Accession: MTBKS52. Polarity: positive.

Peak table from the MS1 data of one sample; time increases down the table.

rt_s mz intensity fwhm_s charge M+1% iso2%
856 101.965 7.1e0 5 - - -
856 111.807 5.9e0 4 - - -
856 616.595 5.1e0 5 - - -
856 269.107 4.1e0 3 - - -
857 158.965 2.1e1 7 - - -
857 715.195 6.1e0 3 - - -
857 113.512 5.1e0 5 - - -
858 117.960 7.1e0 8 - - -
858 485.309 5.1e0 2 - - -
858 391.295 4.2e0 4 - - -
858 186.004 6.1e0 5 - - -
859 165.993 2.4e1 8 - - -
859 492.464 6.1e0 5 - - -
859 141.957 2.5e1 14 - - -
859 101.505 1.2e1 4 - - -
860 541.198 1.9e1 4 - - -
860 140.959 1.3e1 3 - - -
861 454.440 7.1e0 3 - - -
861 101.009 1.1e1 3 - - -
861 156.992 1.0e1 5 - - -
861 195.996 8.0e0 8 - - -
862 282.912 9.1e0 2 - - -
862 492.456 8.1e0 5 - - -
863 443.338 1.6e1 3 - - -
863 483.278 1.3e1 3 - - -
863 641.121 7.1e0 3 - - -
863 518.456 7.1e0 5 - - -
863 618.598 7.1e0 6 - - -
863 186.982 3.8e1 7 - - -
863 113.520 5.1e0 3 - - -
864 142.992 2.2e1 9 - - -
864 102.509 5.1e0 3 - - -
864 285.904 5.1e0 4 - - -
864 185.993 7.1e0 5 - - -
865 113.017 3.6e1 31 - - -
865 241.890 2.7e1 9 - - -
865 291.615 1.2e1 6 - - -
865 478.436 7.1e0 4 - - -
865 103.961 6.1e0 6 - - -
865 542.189 6.1e0 4 - - -
866 137.969 1.3e1 4 - - -
866 532.491 6.6e0 5 - - -
866 286.915 1.0e1 6 - - -
866 125.969 1.0e1 6 - - -
867 506.255 1.0e1 3 - - -
867 663.455 5.1e0 4 - - -
867 101.966 4.1e0 5 - - -
867 138.986 1.3e1 3 - - -
867 113.962 1.2e1 7 - - -
867 399.318 1.0e1 8 - - -
868 223.993 3.9e1 18 1 23 -
868 102.131 1.1e1 3 - - -
868 112.959 7.1e0 5 - - -
868 124.962 6.1e0 5 - - -
868 686.119 4.1e0 4 - - -
868 367.199 9.1e0 4 - - -
869 270.902 3.0e0 6 - - -
869 145.959 3.0e1 17 - - -
869 100.013 2.2e1 22 - - -
869 114.016 1.1e1 10 - - -
870 539.205 2.3e1 4 - - -
870 142.997 2.1e1 5 - - -
870 313.912 1.3e1 6 - - -
870 288.905 4.1e0 4 - - -
871 687.129 6.1e0 5 - - -
872 117.958 1.0e1 4 - - -
872 540.570 9.1e0 3 - - -
872 270.594 6.1e0 4 - - -
872 643.098 4.1e0 4 - - -
872 504.464 8.1e0 4 - - -
873 541.204 3.1e1 13 - - -
873 591.574 7.1e0 5 - - -
873 213.897 6.1e0 4 - - -
873 670.625 4.1e0 4 - - -
873 241.886 2.3e1 5 - - -
874 167.980 7.1e0 5 - - -
874 486.284 5.1e0 5 - - -
874 100.962 5.1e0 3 - - -
874 101.509 1.4e1 11 - - -
874 102.128 1.0e1 5 - - -
874 566.566 8.1e0 3 - - -
874 468.289 7.1e0 4 - - -
874 125.973 6.1e0 4 - - -
874 527.437 6.1e0 4 - - -
874 588.544 5.1e0 3 - - -
875 448.264 2.7e1 5 - - -
875 443.337 5.1e0 4 - - -
875 648.629 4.1e0 3 - - -
875 223.989 3.4e1 7 - - -
875 469.456 4.1e0 3 - - -
876 271.097 1.0e1 7 - - -
876 495.478 7.1e0 5 - - -
877 110.020 2.3e1 15 - - -
877 639.147 1.2e1 4 - - -
877 568.562 1.2e1 3 - - -
877 494.477 9.1e0 4 - - -
877 520.496 9.1e0 4 - - -
878 466.274 1.6e1 8 - - -
878 507.267 1.5e1 4 - - -
878 149.025 1.0e1 4 - - -
